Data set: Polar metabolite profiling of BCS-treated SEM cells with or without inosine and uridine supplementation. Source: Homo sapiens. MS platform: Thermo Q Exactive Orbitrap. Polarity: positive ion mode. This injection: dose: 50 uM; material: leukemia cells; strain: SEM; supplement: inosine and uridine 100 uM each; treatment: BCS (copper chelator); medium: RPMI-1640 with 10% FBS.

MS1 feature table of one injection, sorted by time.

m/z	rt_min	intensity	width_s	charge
665.463	4.57	8.1e4	16	-
275.087	4.57	8.0e4	14	-
173.132	4.57	5.3e4	17	-
180.175	4.59	7.3e4	16	-
470.069	4.61	4.2e5	9	-
84.508	4.61	1.2e5	8	-
681.482	4.61	1.2e5	35	-
785.504	4.61	1.2e5	7	-
433.330	4.61	9.0e4	17	-
150.104	4.61	8.8e4	9	-
807.516	4.61	8.0e4	8	-
139.112	4.61	7.4e4	10	-
216.196	4.61	6.7e4	14	-
719.465	4.63	1.3e5	18	-
741.979	4.63	1.2e5	16	-
340.348	4.63	1.1e5	17	-
180.146	4.63	9.6e4	43	-
256.263	4.63	7.5e4	16	-
276.143	4.63	6.0e4	13	-
142.086	4.63	5.8e4	9	-
173.128	4.65	1.3e5	41	-
763.490	4.65	1.3e5	16	2
407.000	4.65	1.1e5	28	-
213.123	4.65	7.0e4	8	-
89.995	4.67	4.2e5	15	-
103.500	4.67	3.6e5	84	-
90.108	4.67	3.5e5	68	-
414.979	4.67	3.0e5	48	-
443.041	4.67	2.9e5	15	-
350.985	4.67	1.7e5	56	-
529.078	4.67	1.7e5	26	-
361.124	4.67	1.3e5	33	-
444.033	4.67	9.9e4	28	-
548.503	4.67	9.6e4	29	-
296.097	4.67	9.4e4	26	-
115.075	4.67	9.4e4	14	-
418.947	4.67	9.3e4	18	-
103.751	4.67	8.5e4	55	-
141.123	4.67	7.8e4	24	-
220.081	4.67	7.5e4	7	-
192.091	4.67	7.3e4	11	-
140.125	4.67	5.9e4	8	-
413.783	4.69	7.2e5	31	1
492.985	4.69	1.5e5	26	-
90.218	4.69	1.1e5	15	-
199.144	4.69	7.8e4	16	-
87.399	4.69	7.7e4	14	-
430.001	4.71	4.3e5	75	-
395.994	4.71	2.1e5	32	-
413.023	4.71	1.5e5	37	-
741.478	4.71	1.4e5	15	-
71.938	4.71	1.3e5	20	-
72.044	4.71	1.0e5	13	-
716.935	4.71	9.1e4	16	-
152.034	4.71	9.0e4	17	-
160.043	4.71	5.6e4	7	-
414.236	4.73	3.9e5	15	-
738.446	4.73	1.1e5	18	2
413.951	4.75	2.9e5	12	-
150.058	4.75	1.7e5	6	-
132.097	4.76	1.6e5	26	-
350.326	4.76	8.4e4	8	-
118.121	4.76	7.4e4	12	-
414.221	4.78	3.5e5	12	-
447.346	4.78	8.8e4	17	-
123.092	4.80	1.7e5	21	-
90.219	4.80	1.1e5	15	-
180.175	4.80	7.3e4	7	-
127.050	4.80	4.8e4	6	-
810.006	4.82	2.6e5	7	-
814.971	4.82	1.9e5	67	-
650.896	4.82	1.6e5	16	-
564.358	4.82	1.2e5	17	-
606.871	4.82	8.6e4	21	-
155.045	4.82	6.6e4	14	-
414.227	4.84	6.0e5	35	-
287.087	4.84	2.8e5	18	-
275.076	4.84	1.4e5	14	-
118.120	4.84	1.2e5	25	-
431.093	4.86	7.5e5	9	1
345.086	4.86	1.7e5	7	-
398.976	4.86	1.6e5	18	-
283.078	4.86	1.4e5	106	-
217.070	4.86	1.0e5	16	-
346.089	4.86	8.8e4	6	-
203.082	4.86	8.0e4	7	-
231.097	4.88	8.7e5	21	1
301.048	4.88	4.5e5	12	-
260.076	4.88	2.3e5	14	-
438.060	4.88	1.9e5	9	-
262.092	4.88	1.9e5	16	-
119.085	4.88	1.7e5	16	-
242.066	4.88	1.4e5	10	-
228.098	4.88	1.4e5	9	-
221.092	4.88	1.3e5	9	-
118.052	4.88	1.2e5	25	-
719.576	4.88	1.0e5	29	-
304.066	4.88	1.0e5	8	-
217.118	4.88	1.0e5	8	-
261.060	4.88	9.4e4	10	-
156.029	4.88	8.9e4	12	-
285.071	4.88	8.4e4	6	-
186.112	4.88	7.9e4	8	-
138.116	4.90	7.5e5	48	-
528.074	4.90	7.3e5	47	-
535.092	4.90	3.5e5	45	-
329.061	4.90	2.1e5	6	-
108.044	4.90	1.8e5	35	-
648.379	4.90	1.8e5	18	-
117.085	4.90	1.8e5	24	-
606.369	4.90	1.6e5	14	-
296.097	4.90	1.4e5	36	-
90.547	4.90	1.4e5	9	-
184.060	4.90	1.3e5	12	-
166.071	4.90	1.2e5	12	-
133.099	4.90	1.1e5	24	-
188.092	4.90	1.1e5	10	-
830.905	4.90	1.1e5	51	-
724.526	4.90	9.8e4	14	-
310.310	4.90	9.7e4	20	-
175.148	4.90	9.5e4	54	-
198.087	4.90	8.6e4	9	-
144.982	4.92	7.8e5	72	-
219.097	4.92	7.0e5	14	-
162.076	4.92	5.6e5	12	-
131.082	4.92	2.9e5	22	-
237.196	4.92	2.8e5	69	-
604.354	4.92	2.8e5	7	-
289.072	4.92	2.7e5	13	-
747.571	4.92	2.6e5	55	-
112.050	4.92	2.0e5	15	-
164.092	4.92	1.8e5	20	-
188.055	4.92	1.8e5	35	-
91.107	4.92	1.7e5	28	-
158.045	4.92	1.6e5	22	-
476.306	4.92	1.5e5	17	-
672.910	4.92	1.3e5	20	-
815.633	4.92	1.3e5	74	-
432.280	4.92	1.2e5	42	-
584.356	4.92	1.2e5	29	-
694.922	4.92	1.1e5	9	-
72.050	4.92	1.1e5	90	-
170.081	4.92	1.1e5	63	-
665.463	4.92	9.7e4	20	-
227.139	4.92	9.3e4	8	-
129.066	4.92	8.8e4	12	-
187.071	4.92	8.2e4	9	-
791.624	4.92	6.9e4	16	-
146.980	4.94	3.0e5	50	-
794.603	4.94	2.2e5	37	-
192.138	4.94	2.2e5	59	-
300.201	4.94	1.7e5	157	-
560.045	4.94	1.7e5	8	-
84.508	4.94	1.5e5	12	-
516.302	4.94	1.3e5	12	-
520.333	4.94	1.1e5	13	-
123.080	4.94	9.8e4	30	-
368.424	4.94	8.8e4	17	-
184.006	4.94	8.8e4	13	-
577.413	4.94	7.9e4	9	-
322.294	4.94	7.4e4	8	-
773.623	4.94	7.3e4	12	-
283.038	4.96	4.8e5	24	-
71.939	4.96	2.4e5	17	-
459.069	4.96	1.7e5	18	-
650.467	4.96	1.1e5	87	-
773.586	4.96	1.1e5	17	-
328.110	4.96	1.1e5	52	-
679.008	4.96	8.3e4	20	-
813.682	4.98	1.4e5	68	-
748.576	4.98	1.1e5	21	-
113.071	4.98	1.0e5	21	-
614.482	4.98	8.8e4	16	-
220.101	4.98	7.2e4	7	-
244.154	4.98	6.6e4	10	-
118.090	4.99	2.1e5	16	-
119.085	4.99	1.8e5	49	-
163.071	4.99	1.7e5	18	-
155.075	4.99	1.7e5	18	-
190.071	4.99	1.5e5	36	-
720.587	4.99	1.3e5	53	-
147.092	4.99	1.2e5	77	-
292.113	4.99	1.1e5	36	-
87.399	4.99	9.7e4	65	-
84.620	4.99	7.7e4	32	-
140.044	5.01	4.6e5	21	-
107.065	5.01	2.0e5	20	-
164.055	5.01	1.8e5	22	-
365.993	5.01	1.6e5	30	-
84.508	5.01	1.5e5	6	-
150.065	5.01	1.2e5	10	-
347.097	5.01	1.1e5	22	-
87.623	5.01	9.0e4	98	-
621.439	5.01	8.7e4	13	-
199.144	5.01	7.7e4	8	-
173.056	5.03	2.7e5	32	-
170.117	5.03	2.5e5	53	-
157.071	5.03	2.5e5	20	-
146.060	5.03	1.9e5	18	-
138.054	5.03	1.7e5	23	-
